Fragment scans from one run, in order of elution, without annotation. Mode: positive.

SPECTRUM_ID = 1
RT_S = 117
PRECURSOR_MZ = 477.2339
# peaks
150.054 <368>, 151.062 <257>, 157.099 <589>, 168.069 <170>, 214.054 <390>, 217.112 <168>, 229.155 <999>, 230.160 <185>, 249.095 <176>, 251.083 <132>
//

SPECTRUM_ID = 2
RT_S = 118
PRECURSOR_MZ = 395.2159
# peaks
110.071 <999>, 155.093 <488>, 210.114 <204>, 217.120 <561>, 249.092 <254>, 263.048 <177>, 266.125 <841>, 322.198 <184>, 337.185 <211>, 363.198 <204>
//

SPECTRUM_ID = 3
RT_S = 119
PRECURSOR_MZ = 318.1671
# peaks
70.065 <189>, 84.079 <170>, 120.083 <154>, 125.072 <160>, 153.104 <181>, 181.096 <186>, 227.117 <430>, 244.166 <151>, 300.170 <999>, 301.171 <145>
//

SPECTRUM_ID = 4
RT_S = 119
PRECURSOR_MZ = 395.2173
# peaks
70.067 <137>, 110.072 <586>, 155.092 <546>, 183.145 <143>, 217.121 <429>, 248.117 <179>, 249.100 <163>, 266.128 <999>, 267.132 <248>, 363.173 <201>
//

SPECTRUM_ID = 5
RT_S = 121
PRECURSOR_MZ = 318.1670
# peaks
125.073 <400>, 147.115 <213>, 153.102 <309>, 181.094 <233>, 227.120 <505>, 228.114 <163>, 244.170 <337>, 255.114 <235>, 300.172 <999>, 301.172 <276>
//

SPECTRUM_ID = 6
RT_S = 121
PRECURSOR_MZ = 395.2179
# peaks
110.071 <999>, 155.093 <896>, 181.090 <99>, 207.112 <115>, 217.119 <406>, 235.117 <216>, 249.102 <242>, 266.125 <941>, 267.125 <302>, 363.183 <199>
//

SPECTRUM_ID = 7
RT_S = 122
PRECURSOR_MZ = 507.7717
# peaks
110.072 <232>, 155.094 <349>, 213.119 <215>, 217.120 <999>, 266.129 <383>, 300.144 <250>, 314.172 <685>, 345.167 <349>, 363.179 <363>, 474.211 <406>
//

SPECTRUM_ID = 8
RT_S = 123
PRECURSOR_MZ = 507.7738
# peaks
110.071 <349>, 155.094 <250>, 191.080 <196>, 217.120 <999>, 266.125 <334>, 314.173 <646>, 345.168 <356>, 346.160 <179>, 363.179 <360>, 474.212 <334>
//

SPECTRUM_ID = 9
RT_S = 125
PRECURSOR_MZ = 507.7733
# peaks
110.068 <365>, 217.121 <999>, 235.121 <302>, 266.124 <534>, 314.171 <698>, 328.153 <340>, 345.170 <293>, 346.152 <324>, 363.181 <432>, 474.216 <556>
//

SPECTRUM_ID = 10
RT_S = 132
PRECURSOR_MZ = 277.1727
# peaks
70.066 <409>, 84.045 <452>, 86.097 <745>, 130.049 <368>, 147.078 <319>, 169.136 <765>, 183.150 <999>, 211.145 <654>, 227.102 <557>, 244.127 <496>
//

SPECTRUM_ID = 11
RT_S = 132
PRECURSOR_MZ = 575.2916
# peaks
120.082 <278>, 198.117 <140>, 217.132 <798>, 226.122 <250>, 244.128 <126>, 245.130 <509>, 331.162 <681>, 332.164 <196>, 428.216 <999>, 447.264 <153>
//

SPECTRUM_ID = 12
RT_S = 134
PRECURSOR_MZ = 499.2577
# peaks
191.082 <334>, 217.120 <862>, 227.092 <304>, 261.129 <247>, 300.143 <254>, 314.172 <625>, 346.154 <458>, 347.151 <358>, 474.211 <999>, 475.206 <398>
//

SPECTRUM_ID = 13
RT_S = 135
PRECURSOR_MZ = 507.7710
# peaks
215.134 <314>, 217.119 <999>, 237.121 <346>, 266.121 <405>, 314.173 <828>, 345.169 <314>, 363.182 <561>, 474.207 <372>, 475.219 <354>, 491.235 <419>
//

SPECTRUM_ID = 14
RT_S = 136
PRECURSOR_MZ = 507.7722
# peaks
110.069 <385>, 208.111 <303>, 217.120 <999>, 266.123 <762>, 314.171 <699>, 328.178 <432>, 345.173 <416>, 346.154 <396>, 363.180 <564>, 474.209 <382>
//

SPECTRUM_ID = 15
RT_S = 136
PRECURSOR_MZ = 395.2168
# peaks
110.069 <999>, 138.068 <152>, 139.081 <164>, 155.091 <667>, 183.143 <123>, 199.107 <126>, 217.111 <176>, 229.154 <384>, 266.121 <643>, 339.204 <121>
//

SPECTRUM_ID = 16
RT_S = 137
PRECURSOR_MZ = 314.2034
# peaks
70.069 <111>, 98.096 <190>, 114.070 <123>, 147.112 <152>, 155.117 <999>, 169.133 <181>, 183.145 <108>, 201.126 <908>, 244.164 <114>, 245.146 <108>
//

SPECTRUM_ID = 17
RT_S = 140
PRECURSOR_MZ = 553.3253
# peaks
183.148 <119>, 211.148 <143>, 212.102 <164>, 213.093 <134>, 229.155 <500>, 230.114 <999>, 244.128 <215>, 245.118 <106>, 309.147 <109>, 325.194 <98>
//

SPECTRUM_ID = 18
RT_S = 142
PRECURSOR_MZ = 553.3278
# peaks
183.150 <203>, 211.144 <202>, 212.104 <451>, 229.158 <999>, 244.129 <276>, 267.130 <147>, 309.152 <245>, 325.190 <221>, 326.179 <132>, 440.254 <169>
//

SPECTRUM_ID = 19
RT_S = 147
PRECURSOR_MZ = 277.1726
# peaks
70.063 <604>, 86.093 <407>, 125.075 <258>, 167.084 <801>, 183.149 <495>, 195.073 <318>, 210.164 <270>, 211.146 <230>, 212.103 <999>, 229.151 <334>
//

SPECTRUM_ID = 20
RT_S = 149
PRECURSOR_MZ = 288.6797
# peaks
93.043 <107>, 110.071 <999>, 111.075 <174>, 116.074 <285>, 147.055 <79>, 158.011 <73>, 178.131 <536>, 223.155 <226>, 234.127 <89>, 251.144 <95>
//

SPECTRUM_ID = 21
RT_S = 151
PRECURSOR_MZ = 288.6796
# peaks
93.044 <88>, 110.071 <999>, 116.072 <154>, 178.134 <588>, 202.105 <87>, 206.125 <114>, 223.157 <411>, 224.159 <130>, 251.151 <292>, 252.154 <79>
//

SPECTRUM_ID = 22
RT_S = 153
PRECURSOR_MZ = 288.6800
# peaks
70.063 <103>, 95.058 <64>, 110.072 <999>, 111.077 <80>, 116.072 <201>, 178.135 <372>, 206.133 <93>, 223.155 <564>, 224.157 <68>, 251.154 <205>
//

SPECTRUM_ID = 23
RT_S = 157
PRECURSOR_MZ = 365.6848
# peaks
84.079 <224>, 120.082 <127>, 122.062 <112>, 147.113 <166>, 167.079 <999>, 217.133 <138>, 218.135 <117>, 226.155 <154>, 244.164 <606>, 246.109 <133>
//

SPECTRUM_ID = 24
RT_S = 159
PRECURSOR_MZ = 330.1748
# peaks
70.065 <879>, 84.043 <586>, 120.082 <450>, 141.100 <502>, 169.098 <999>, 183.109 <542>, 217.138 <768>, 245.133 <496>, 270.159 <796>, 298.154 <943>
//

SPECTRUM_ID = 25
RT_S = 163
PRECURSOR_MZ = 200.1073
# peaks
159.065 <283>, 166.068 <82>, 169.088 <126>, 172.078 <444>, 173.084 <276>, 174.973 <82>, 184.077 <634>, 185.079 <453>, 186.087 <117>, 200.107 <999>
//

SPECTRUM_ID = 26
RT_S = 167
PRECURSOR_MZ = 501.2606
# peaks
133.060 <154>, 136.076 <188>, 155.082 <315>, 183.147 <327>, 213.086 <440>, 217.134 <207>, 230.113 <999>, 233.129 <250>, 252.135 <189>, 337.225 <273>
//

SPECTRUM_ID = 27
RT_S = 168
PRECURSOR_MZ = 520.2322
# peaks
372.661 <188>, 381.677 <191>, 391.681 <293>, 392.195 <341>, 393.175 <188>, 394.201 <281>, 430.688 <218>, 463.709 <272>, 475.731 <999>, 476.228 <505>
//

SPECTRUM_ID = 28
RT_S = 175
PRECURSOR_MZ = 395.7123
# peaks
70.062 <339>, 120.085 <345>, 136.074 <618>, 155.081 <294>, 217.133 <999>, 218.137 <291>, 229.155 <381>, 233.127 <543>, 245.132 <600>, 261.128 <537>
//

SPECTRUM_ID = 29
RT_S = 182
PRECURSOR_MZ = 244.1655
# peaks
147.068 <79>, 158.059 <143>, 159.067 <435>, 173.097 <79>, 184.082 <134>, 188.067 <76>, 200.955 <114>, 212.120 <73>, 242.151 <96>, 244.168 <999>
//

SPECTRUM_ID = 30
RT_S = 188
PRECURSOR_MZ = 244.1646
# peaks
130.069 <76>, 144.048 <74>, 146.067 <78>, 158.059 <109>, 159.067 <323>, 172.074 <254>, 197.088 <60>, 200.070 <71>, 213.115 <67>, 244.168 <999>
//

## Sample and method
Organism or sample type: Pseudomonas aeruginosa
Instrument: microTOF LC
Sample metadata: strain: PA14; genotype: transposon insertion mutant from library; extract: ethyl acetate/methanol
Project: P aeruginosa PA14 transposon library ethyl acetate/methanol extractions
